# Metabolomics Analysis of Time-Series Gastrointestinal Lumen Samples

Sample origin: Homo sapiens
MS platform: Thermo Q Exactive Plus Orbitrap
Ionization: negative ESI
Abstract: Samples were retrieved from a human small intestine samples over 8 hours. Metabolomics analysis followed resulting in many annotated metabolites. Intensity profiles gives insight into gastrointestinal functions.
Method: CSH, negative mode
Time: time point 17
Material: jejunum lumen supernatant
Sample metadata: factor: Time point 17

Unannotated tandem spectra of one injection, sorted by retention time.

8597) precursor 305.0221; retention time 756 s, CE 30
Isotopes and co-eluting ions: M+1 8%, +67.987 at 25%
strong (>30%): 141.015

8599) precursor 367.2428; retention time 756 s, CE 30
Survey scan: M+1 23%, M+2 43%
strong (>30%): 92.003 154.811 202.987 203.030 216.822 341.984

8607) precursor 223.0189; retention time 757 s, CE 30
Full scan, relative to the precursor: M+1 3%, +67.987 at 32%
strong (>30%): 141.015

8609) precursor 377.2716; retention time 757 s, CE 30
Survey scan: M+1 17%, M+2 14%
strong (>30%): 94.923 157.117 173.808 203.038 236.820 363.931

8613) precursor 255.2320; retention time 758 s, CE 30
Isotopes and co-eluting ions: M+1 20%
strong (>30%): 255.232
weak (<5%): 173.117

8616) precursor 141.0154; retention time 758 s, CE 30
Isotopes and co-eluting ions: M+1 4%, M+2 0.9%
strong (>30%): 71.940 72.088 91.997 97.097 99.958 103.058 105.138 107.926 130.875 131.874 133.150

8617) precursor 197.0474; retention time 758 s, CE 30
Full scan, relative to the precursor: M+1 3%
strong (>30%): 115.038 115.075
medium (5-30%): 96.959 116.891 139.005 154.945 174.963

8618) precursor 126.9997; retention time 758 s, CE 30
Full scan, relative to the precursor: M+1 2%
strong (>30%): 71.545 94.954 95.984

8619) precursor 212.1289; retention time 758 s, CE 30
strong (>30%): 92.049 141.000 146.096 148.112
medium (5-30%): 134.027 136.042 156.011
weak (<5%): 212.133

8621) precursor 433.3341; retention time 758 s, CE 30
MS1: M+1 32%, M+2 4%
strong (>30%): 104.952 118.969 198.980 331.268 373.312
medium (5-30%): 132.996 177.987 185.047 210.253

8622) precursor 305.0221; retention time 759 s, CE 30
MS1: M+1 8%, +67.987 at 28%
strong (>30%): 141.015

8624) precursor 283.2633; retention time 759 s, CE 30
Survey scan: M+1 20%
strong (>30%): 283.263
weak (<5%): 118.968

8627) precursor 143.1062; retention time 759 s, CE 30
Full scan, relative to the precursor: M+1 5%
strong (>30%): 143.106
medium (5-30%): 96.691

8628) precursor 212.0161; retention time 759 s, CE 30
strong (>30%): 92.049 141.000 146.096 148.112
medium (5-30%): 136.042 156.011 212.013
weak (<5%): 134.027 199.184

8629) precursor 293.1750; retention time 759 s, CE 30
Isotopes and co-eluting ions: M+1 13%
strong (>30%): 193.158 220.146 221.154 236.104 293.176
medium (5-30%): 136.088 192.114 249.185

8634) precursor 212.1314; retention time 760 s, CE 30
strong (>30%): 141.000 146.096 148.112
medium (5-30%): 92.049 136.042 156.011
weak (<5%): 134.027

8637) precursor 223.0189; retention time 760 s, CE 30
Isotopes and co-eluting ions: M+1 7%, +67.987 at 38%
strong (>30%): 141.015

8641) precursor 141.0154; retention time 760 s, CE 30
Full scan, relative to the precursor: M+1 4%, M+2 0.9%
strong (>30%): 78.926 79.039 80.907 81.080 84.119 106.859 124.080 128.833

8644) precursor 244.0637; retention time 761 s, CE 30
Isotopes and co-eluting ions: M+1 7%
strong (>30%): 184.042
medium (5-30%): 115.919 166.031

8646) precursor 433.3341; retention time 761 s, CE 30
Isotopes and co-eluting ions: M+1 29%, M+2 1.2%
strong (>30%): 98.875 118.968 263.042 331.267 363.031 373.314

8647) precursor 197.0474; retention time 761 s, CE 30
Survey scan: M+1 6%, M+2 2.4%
strong (>30%): 115.038 115.075 154.946
medium (5-30%): 94.979 139.006

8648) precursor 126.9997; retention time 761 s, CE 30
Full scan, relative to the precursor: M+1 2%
strong (>30%): 70.636 93.043

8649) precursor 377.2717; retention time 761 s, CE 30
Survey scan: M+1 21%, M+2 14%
strong (>30%): 130.950 235.974 239.255 324.904

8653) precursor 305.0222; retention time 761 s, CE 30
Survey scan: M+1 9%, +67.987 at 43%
strong (>30%): 141.015

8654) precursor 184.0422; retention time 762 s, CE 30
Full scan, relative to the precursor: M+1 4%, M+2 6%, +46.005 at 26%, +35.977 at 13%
strong (>30%): 184.042
medium (5-30%): 76.968 166.032
weak (<5%): 78.984 94.979 164.016 182.026

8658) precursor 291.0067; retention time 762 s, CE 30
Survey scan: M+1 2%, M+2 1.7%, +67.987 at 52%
strong (>30%): 127.000 141.015

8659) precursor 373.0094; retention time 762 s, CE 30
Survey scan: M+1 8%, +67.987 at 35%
strong (>30%): 127.000 141.015
medium (5-30%): 209.003

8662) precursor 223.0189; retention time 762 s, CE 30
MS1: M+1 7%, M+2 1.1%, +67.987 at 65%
strong (>30%): 141.015

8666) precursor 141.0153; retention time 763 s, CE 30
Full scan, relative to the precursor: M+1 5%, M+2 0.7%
strong (>30%): 75.076 79.370 85.717 91.026 107.740

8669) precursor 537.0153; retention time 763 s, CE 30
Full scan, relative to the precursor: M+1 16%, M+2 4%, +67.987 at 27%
strong (>30%): 127.000 141.015
medium (5-30%): 209.003 223.019 291.007 305.023

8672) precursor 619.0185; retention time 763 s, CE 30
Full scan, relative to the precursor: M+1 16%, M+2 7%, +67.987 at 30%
strong (>30%): 127.000 141.015
medium (5-30%): 209.003 223.019 291.007 305.022
weak (<5%): 373.009

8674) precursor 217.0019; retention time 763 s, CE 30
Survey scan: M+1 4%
strong (>30%): 174.991 217.002
weak (<5%): 132.980

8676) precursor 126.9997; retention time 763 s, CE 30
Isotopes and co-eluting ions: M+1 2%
strong (>30%): 74.571 82.520 102.880 117.407

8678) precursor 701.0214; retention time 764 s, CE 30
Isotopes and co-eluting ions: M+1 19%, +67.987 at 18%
strong (>30%): 127.000 141.016
medium (5-30%): 200.246 209.004 223.020 291.007 305.024 373.010

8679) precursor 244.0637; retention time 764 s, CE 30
strong (>30%): 184.042
medium (5-30%): 166.032

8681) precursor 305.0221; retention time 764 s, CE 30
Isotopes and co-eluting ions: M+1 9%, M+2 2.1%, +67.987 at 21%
strong (>30%): 141.015

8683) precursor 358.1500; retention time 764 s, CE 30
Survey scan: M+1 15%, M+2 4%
strong (>30%): 184.042 298.129
medium (5-30%): 166.032

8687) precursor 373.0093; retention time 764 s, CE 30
strong (>30%): 127.000 141.015

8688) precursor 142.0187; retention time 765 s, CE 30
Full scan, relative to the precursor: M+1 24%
strong (>30%): 70.574 113.221 113.891 136.999

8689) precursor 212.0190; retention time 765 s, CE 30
strong (>30%): 92.049 141.000 146.096 148.112
medium (5-30%): 136.042 156.011
weak (<5%): 134.026

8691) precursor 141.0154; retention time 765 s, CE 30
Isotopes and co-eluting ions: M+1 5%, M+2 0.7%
strong (>30%): 71.066 86.989 88.013 88.062 106.100 111.870 113.850 114.038 122.967 128.171 132.126

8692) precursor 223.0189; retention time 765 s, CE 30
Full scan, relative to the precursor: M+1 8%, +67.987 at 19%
strong (>30%): 141.015

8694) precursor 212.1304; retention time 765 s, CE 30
strong (>30%): 141.000 146.096 148.112
medium (5-30%): 92.049 134.027 136.042 156.011
weak (<5%): 93.033

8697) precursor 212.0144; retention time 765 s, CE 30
strong (>30%): 92.049 141.000 146.096 148.112
medium (5-30%): 134.026 136.042 156.011 212.012

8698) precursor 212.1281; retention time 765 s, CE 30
strong (>30%): 92.049 141.000 146.096 148.112
medium (5-30%): 134.027 136.042 156.011

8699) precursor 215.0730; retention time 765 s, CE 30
strong (>30%): 215.073
medium (5-30%): 149.115 154.946
weak (<5%): 92.049 93.052 138.038 142.996 143.999 147.100 159.009 172.956 196.992 203.021

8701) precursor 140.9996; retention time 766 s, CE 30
strong (>30%): 93.370 96.649 118.834

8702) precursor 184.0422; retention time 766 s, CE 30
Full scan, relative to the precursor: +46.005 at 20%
strong (>30%): 184.042
medium (5-30%): 76.968 166.032
weak (<5%): 94.979 159.009 182.028

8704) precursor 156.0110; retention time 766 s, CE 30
strong (>30%): 92.049 156.011
weak (<5%): 78.972

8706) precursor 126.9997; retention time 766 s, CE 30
strong (>30%): 76.274 111.848

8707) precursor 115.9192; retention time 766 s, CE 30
strong (>30%): 115.919
medium (5-30%): 99.924
weak (<5%): 110.057

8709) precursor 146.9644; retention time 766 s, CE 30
strong (>30%): 73.660 122.173

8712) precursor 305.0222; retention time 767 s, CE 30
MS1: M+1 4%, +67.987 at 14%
strong (>30%): 141.015

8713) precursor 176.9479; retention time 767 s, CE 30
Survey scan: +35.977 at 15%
strong (>30%): 156.941
medium (5-30%): 158.937 176.948

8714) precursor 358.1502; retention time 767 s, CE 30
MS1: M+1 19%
strong (>30%): 184.042 298.130
medium (5-30%): 77.303 77.416 166.032

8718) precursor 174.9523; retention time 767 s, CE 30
strong (>30%): 154.946 156.942
medium (5-30%): 172.957 174.952

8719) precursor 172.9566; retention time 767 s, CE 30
strong (>30%): 154.946
medium (5-30%): 172.957

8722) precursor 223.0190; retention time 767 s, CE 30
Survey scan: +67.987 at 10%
strong (>30%): 141.015

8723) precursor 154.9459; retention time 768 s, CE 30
strong (>30%): 154.946
medium (5-30%): 72.992 134.974

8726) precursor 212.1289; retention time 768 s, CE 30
strong (>30%): 92.049 141.000 146.096 148.112
medium (5-30%): 134.027 136.042 156.011
